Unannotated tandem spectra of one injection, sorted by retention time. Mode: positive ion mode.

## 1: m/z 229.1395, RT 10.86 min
90.977   11 / 157.129   15 / 172.091   12 / 177.122   7 / 181.978   16 / 186.979   9 / 189.115   21 / 213.105   26 / 227.153   14 / 229.140   100

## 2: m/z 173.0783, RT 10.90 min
115.053   9 / 130.062   10 / 160.112   6 / 173.078   100

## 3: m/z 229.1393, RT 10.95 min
77.003   6 / 107.075   7 / 129.970   10 / 145.954   7 / 147.088   8 / 147.968   8 / 148.090   9 / 158.080   8 / 159.943   8 / 175.096   8 / 186.980   8 / 187.099   6 / 188.100   11 / 189.113   9 / 201.138   6 / 224.286   7 / 229.141   100

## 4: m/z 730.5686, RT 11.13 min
125.000   3 / 184.073   100 / 185.076   4 / 294.315   2 / 337.272   9 / 338.275   2 / 339.288   23 / 340.289   4 / 390.283   2 / 392.296   7 / 393.300   3 / 587.532   4 / 589.556   2 / 727.570   3 / 728.560   14

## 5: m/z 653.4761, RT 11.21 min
115.115   4 / 136.077   3 / 178.994   3 / 210.077   4 / 242.861   4 / 261.234   3 / 268.252   3 / 283.223   4 / 311.287   4 / 312.331   4 / 317.205   11 / 317.236   4 / 359.183   3 / 388.980   4 / 482.296   4 / 488.066   5 / 549.334   3 / 610.288   4 / 635.569   3 / 651.466   5 / 651.521   11 / 653.477   100

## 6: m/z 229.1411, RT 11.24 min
118.968   11 / 148.097   11 / 172.086   7 / 175.040   6 / 181.982   6 / 186.980   6 / 196.033   8 / 212.124   5 / 213.107   9 / 215.167   9 / 229.140   100

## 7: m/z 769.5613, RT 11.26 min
86.098   3 / 184.073   100 / 185.079   3 / 341.305   4 / 385.275   3 / 623.507   2 / 624.507   5 / 625.514   9 / 626.519   7 / 627.535   15 / 628.535   13 / 629.551   11 / 630.545   5 / 707.488   2 / 709.520   4 / 710.503   3 / 765.527   3 / 766.538   11 / 767.576   5 / 769.558   11

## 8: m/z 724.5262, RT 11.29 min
184.073   100 / 185.076   18 / 187.149   13 / 337.272   86 / 338.271   14 / 339.285   21 / 359.261   56 / 360.263   19 / 361.268   13 / 364.259   31 / 388.260   15 / 392.293   13 / 542.488   78 / 543.493   29 / 582.497   16 / 583.499   34 / 584.510   13 / 666.485   44 / 721.558   25 / 722.506   64 / 722.611   12 / 724.522   77

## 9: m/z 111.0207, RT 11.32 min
74.935   13 / 87.002   22 / 88.006   100 / 97.011   80 / 99.011   20 / 106.013   47 / 107.012   45

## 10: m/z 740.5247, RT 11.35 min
119.085   4 / 125.001   5 / 163.110   2 / 184.074   86 / 185.076   6 / 203.178   9 / 239.240   4 / 263.244   3 / 282.282   5 / 313.273   31 / 330.276   4 / 361.268   5 / 598.486   3 / 599.427   7 / 599.506   100 / 600.509   38 / 601.509   13 / 603.540   11 / 605.527   3 / 737.573   7 / 738.542   3 / 740.527   60

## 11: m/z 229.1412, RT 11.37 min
75.954   9 / 119.975   9 / 121.024   5 / 126.099   6 / 133.063   7 / 149.110   4 / 181.947   6 / 184.883   4 / 212.132   6 / 229.142   100

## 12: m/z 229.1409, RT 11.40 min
83.090   8 / 95.016   5 / 118.969   6 / 119.973   6 / 144.054   6 / 148.081   9 / 149.067   10 / 163.972   11 / 165.967   7 / 183.083   10 / 184.886   7 / 186.976   6 / 188.889   4 / 189.109   16 / 201.985   3 / 211.130   7 / 213.089   9 / 229.140   100

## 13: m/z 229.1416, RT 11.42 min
118.966   4 / 131.048   4 / 148.090   5 / 152.091   3 / 184.891   4 / 188.127   4 / 189.112   6 / 190.096   6 / 190.145   5 / 204.962   3 / 205.999   5 / 211.097   5 / 227.166   3 / 229.139   100

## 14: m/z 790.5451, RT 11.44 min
86.097   2 / 124.998   2 / 146.980   2 / 184.073   100 / 185.076   11 / 186.077   2 / 603.536   7 / 604.536   4 / 605.548   11 / 606.552   4 / 649.519   7 / 650.522   2 / 651.537   2 / 786.596   9 / 787.604   15 / 788.544   4 / 788.614   24 / 790.540   14

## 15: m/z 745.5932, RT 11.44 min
93.070   4 / 95.085   4 / 133.101   5 / 184.073   100 / 185.078   4 / 264.270   5 / 266.284   8 / 279.268   13 / 354.281   4 / 361.270   4 / 364.261   15 / 385.273   74 / 386.278   16 / 508.284   7 / 600.507   11 / 601.508   14 / 603.537   8 / 604.540   5 / 605.545   16 / 607.510   17 / 608.516   6 / 742.544   9

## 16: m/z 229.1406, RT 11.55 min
74.953   4 / 148.088   5 / 162.008   6 / 163.962   6 / 168.068   6 / 169.933   6 / 173.066   6 / 175.119   6 / 186.978   6 / 190.102   8 / 197.051   7 / 204.991   6 / 205.996   6 / 211.119   3 / 213.166   10 / 229.141   100

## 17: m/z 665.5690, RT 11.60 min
137.009   25 / 153.004   12 / 157.007   6 / 171.015   18 / 184.079   15 / 288.117   6 / 359.024   6 / 384.750   11 / 391.304   42 / 393.197   8 / 434.013   6 / 511.560   10 / 643.592   51 / 644.584   30 / 645.595   8 / 648.005   7 / 662.447   10 / 662.532   7 / 663.433   20 / 663.481   10 / 663.523   20 / 665.574   100

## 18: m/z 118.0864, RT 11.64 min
76.932   9 / 118.086   100

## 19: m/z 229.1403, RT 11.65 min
108.045   4 / 108.082   4 / 129.975   3 / 145.956   4 / 147.952   5 / 151.079   3 / 163.971   12 / 172.089   3 / 175.086   6 / 186.981   3 / 197.091   4 / 227.216   4 / 229.142   100

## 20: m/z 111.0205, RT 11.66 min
88.006   50 / 89.003   17 / 97.010   100 / 98.017   24 / 106.015   19 / 109.022   19

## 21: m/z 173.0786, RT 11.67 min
130.060   34 / 131.064   13 / 155.973   7 / 173.076   100

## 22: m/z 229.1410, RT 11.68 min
80.946   3 / 137.971   7 / 141.983   4 / 142.992   6 / 148.090   6 / 151.956   5 / 159.093   6 / 160.105   6 / 163.084   4 / 163.962   6 / 174.092   5 / 181.971   5 / 186.982   5 / 187.112   3 / 206.000   3 / 211.115   6 / 229.140   100

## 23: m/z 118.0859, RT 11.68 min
108.520   14 / 118.087   100

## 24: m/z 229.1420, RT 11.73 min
101.966   5 / 109.081   6 / 119.970   3 / 135.096   4 / 144.080   4 / 145.958   4 / 148.086   3 / 158.085   5 / 158.972   6 / 160.086   7 / 189.113   3 / 189.135   3 / 201.131   4 / 211.114   6 / 229.140   100

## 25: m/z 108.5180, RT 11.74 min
99.514   100

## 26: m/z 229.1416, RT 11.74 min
77.005   4 / 112.044   5 / 118.970   3 / 119.973   6 / 121.968   5 / 133.974   5 / 149.072   4 / 161.994   5 / 163.967   4 / 181.974   4 / 187.052   3 / 188.132   4 / 199.092   6 / 211.123   13 / 212.043   5 / 229.141   100

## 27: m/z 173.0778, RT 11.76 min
100.139   4 / 130.058   27 / 130.155   9 / 145.091   5 / 156.991   8 / 173.079   100

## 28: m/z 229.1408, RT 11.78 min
88.021   6 / 112.060   13 / 119.972   6 / 120.974   7 / 129.966   7 / 136.102   9 / 147.097   9 / 163.965   20 / 187.116   10 / 189.116   5 / 211.122   5 / 229.138   100

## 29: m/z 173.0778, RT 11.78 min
129.039   5 / 130.062   16 / 143.012   7 / 146.070   3 / 158.996   4 / 173.079   100

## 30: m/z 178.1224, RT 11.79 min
97.077   4 / 118.071   7 / 119.051   16 / 136.106   6 / 149.072   6 / 178.119   100

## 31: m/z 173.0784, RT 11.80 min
107.075   9 / 110.105   9 / 130.063   46 / 134.090   11 / 145.079   8 / 173.080   100

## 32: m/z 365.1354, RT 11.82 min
135.058   8 / 137.057   11 / 211.988   8 / 226.934   11 / 276.190   9 / 308.909   10 / 363.157   13 / 363.222   12 / 363.294   23 / 365.133   100

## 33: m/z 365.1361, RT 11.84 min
77.009   8 / 129.037   4 / 160.056   5 / 179.091   9 / 184.071   8 / 260.977   8 / 266.262   10 / 281.012   8 / 317.218   6 / 346.316   10 / 347.155   10 / 347.316   6 / 357.806   10 / 363.110   6 / 363.165   14 / 363.248   5 / 363.293   5 / 365.135   100

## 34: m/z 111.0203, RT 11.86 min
83.060   8 / 88.004   58 / 89.003   11 / 97.010   86 / 98.008   23 / 106.016   100

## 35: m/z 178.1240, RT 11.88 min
109.075   6 / 119.049   27 / 137.027   7 / 150.100   9 / 178.124   100

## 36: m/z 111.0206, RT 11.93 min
88.004   70 / 97.009   100 / 97.094   14 / 98.011   29 / 99.922   10 / 99.940   10 / 100.016   23 / 106.015   80 / 109.022   37

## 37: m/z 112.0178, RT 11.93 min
82.938   5 / 85.035   4 / 88.005   39 / 89.000   22 / 97.010   100 / 98.009   22 / 100.013   17 / 106.013   42 / 107.018   17 / 108.890   6 / 109.016   20 / 109.994   13

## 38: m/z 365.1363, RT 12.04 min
90.979   6 / 109.101   4 / 158.963   4 / 188.121   4 / 213.009   4 / 227.171   9 / 239.083   7 / 241.097   4 / 247.042   4 / 261.202   5 / 264.266   5 / 303.187   5 / 312.331   5 / 323.200   14 / 363.165   4 / 363.311   9 / 365.138   100

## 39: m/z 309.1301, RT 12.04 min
121.017   6 / 122.030   11 / 143.079   7 / 150.071   11 / 195.071   8 / 223.095   10 / 233.157   10 / 246.026   10 / 249.187   7 / 254.120   7 / 266.977   9 / 269.003   8 / 269.102   14 / 274.095   12 / 282.154   7 / 291.029   18 / 292.160   6 / 307.142   10 / 307.191   5 / 309.133   100

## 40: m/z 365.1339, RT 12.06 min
204.050   9 / 240.990   9 / 303.131   7 / 317.143   5 / 363.100   8 / 363.170   10 / 363.234   8 / 363.295   21 / 365.135   100

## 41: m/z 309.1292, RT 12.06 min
121.031   10 / 124.072   6 / 158.092   11 / 179.030   7 / 194.053   10 / 232.071   10 / 256.080   10 / 269.006   12 / 270.278   7 / 274.096   9 / 275.104   19 / 278.172   8 / 307.151   14 / 309.129   100

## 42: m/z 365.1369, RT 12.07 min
117.062   6 / 137.055   6 / 138.057   5 / 221.114   5 / 226.950   5 / 237.105   6 / 246.130   5 / 307.147   3 / 321.135   3 / 363.079   3 / 363.175   7 / 363.292   3 / 363.386   6 / 365.135   100

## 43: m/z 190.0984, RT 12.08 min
107.066   16 / 120.970   9 / 123.970   5 / 124.093   6 / 125.071   14 / 136.101   10 / 144.989   5 / 148.091   20 / 149.073   5 / 156.051   8 / 167.945   5 / 172.087   9 / 190.098   100

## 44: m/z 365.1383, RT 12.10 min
158.957   7 / 168.079   8 / 233.031   8 / 251.058   14 / 263.125   5 / 299.975   6 / 319.134   6 / 320.862   7 / 363.190   5 / 363.247   6 / 363.308   9 / 365.135   100

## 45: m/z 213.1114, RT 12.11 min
111.930   9 / 126.047   11 / 128.031   8 / 130.088   19 / 157.081   12 / 170.908   5 / 173.097   10 / 213.114   100

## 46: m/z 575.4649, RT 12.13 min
115.958   4 / 141.162   2 / 180.860   4 / 234.187   3 / 240.985   2 / 312.162   3 / 320.150   3 / 331.182   3 / 365.255   6 / 392.215   2 / 446.975   2 / 517.804   2 / 529.040   3 / 544.316   4 / 546.206   4 / 549.989   4 / 572.192   3 / 572.477   3 / 573.376   6 / 573.411   4 / 573.454   2 / 575.463   100

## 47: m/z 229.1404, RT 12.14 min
118.966   4 / 147.093   5 / 157.005   5 / 159.972   6 / 163.967   4 / 183.936   3 / 189.100   5 / 200.089   5 / 205.989   5 / 211.127   14 / 229.140   100

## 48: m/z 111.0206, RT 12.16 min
83.996   7 / 87.005   8 / 88.005   23 / 97.010   100 / 98.007   12 / 106.015   54 / 107.018   11 / 109.001   12 / 109.022   38

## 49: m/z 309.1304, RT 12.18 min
106.953   12 / 114.028   8 / 163.996   6 / 167.035   10 / 171.996   7 / 207.072   9 / 210.074   8 / 268.305   9 / 270.282   7 / 290.076   11 / 292.077   7 / 292.108   16 / 307.140   6 / 309.133   100

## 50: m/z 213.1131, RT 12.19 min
130.090   11 / 131.090   6 / 146.073   5 / 167.047   10 / 170.028   6 / 172.076   6 / 189.011   7 / 194.162   9 / 213.111   100

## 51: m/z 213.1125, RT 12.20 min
86.049   5 / 110.054   8 / 130.058   8 / 131.041   9 / 131.096   13 / 135.091   4 / 143.084   5 / 146.060   7 / 154.164   6 / 170.988   10 / 172.086   8 / 173.095   5 / 190.917   7 / 195.132   5 / 198.963   4 / 213.112   100

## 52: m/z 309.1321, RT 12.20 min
136.049   8 / 139.095   5 / 178.078   11 / 178.951   7 / 184.066   11 / 197.050   10 / 215.034   15 / 215.058   7 / 269.115   4 / 274.089   26 / 292.099   9 / 302.177   11 / 307.029   7 / 307.150   4 / 307.223   6 / 309.131   100

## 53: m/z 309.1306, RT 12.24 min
83.086   17 / 90.976   6 / 121.031   9 / 151.012   8 / 162.023   11 / 164.103   10 / 242.139   8 / 251.087   6 / 274.087   9 / 292.190   7 / 307.159   9 / 309.130   100

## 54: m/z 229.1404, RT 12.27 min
118.968   2 / 119.983   6 / 129.068   5 / 141.984   5 / 142.987   3 / 148.085   7 / 149.069   4 / 163.964   3 / 182.068   3 / 183.967   4 / 186.122   3 / 186.983   4 / 187.098   4 / 187.146   4 / 188.118   3 / 189.098   3 / 190.101   4 / 191.909   7 / 211.126   9 / 226.099   2 / 229.143   100

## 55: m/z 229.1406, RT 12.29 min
91.982   5 / 95.089   3 / 119.975   9 / 145.951   4 / 147.092   3 / 148.088   3 / 157.065   2 / 163.966   6 / 167.064   3 / 171.063   3 / 183.969   1 / 184.888   2 / 185.108   3 / 186.980   5 / 188.104   2 / 188.133   8 / 189.096   2 / 211.127   3 / 212.110   2 / 212.131   3 / 229.141   100

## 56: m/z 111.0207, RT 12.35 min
88.005   60 / 96.982   21 / 97.010   100 / 98.008   53 / 100.014   29 / 101.017   30 / 106.014   27 / 109.019   26

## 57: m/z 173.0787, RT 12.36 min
116.153   6 / 119.976   4 / 130.062   18 / 132.031   6 / 133.080   6 / 173.080   100

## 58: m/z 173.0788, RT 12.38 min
112.998   6 / 130.061   16 / 173.077   100

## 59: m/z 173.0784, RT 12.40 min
130.066   17 / 158.075   4 / 169.956   4 / 173.079   100

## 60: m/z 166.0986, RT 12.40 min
119.960   5 / 120.079   3 / 122.102   5 / 124.088   43 / 125.068   3 / 125.086   6 / 126.061   4 / 148.082   3 / 153.090   2 / 166.097   100

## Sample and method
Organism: Mus musculus
Acquired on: maXis
Study: CalTech murine model autism study
Tags: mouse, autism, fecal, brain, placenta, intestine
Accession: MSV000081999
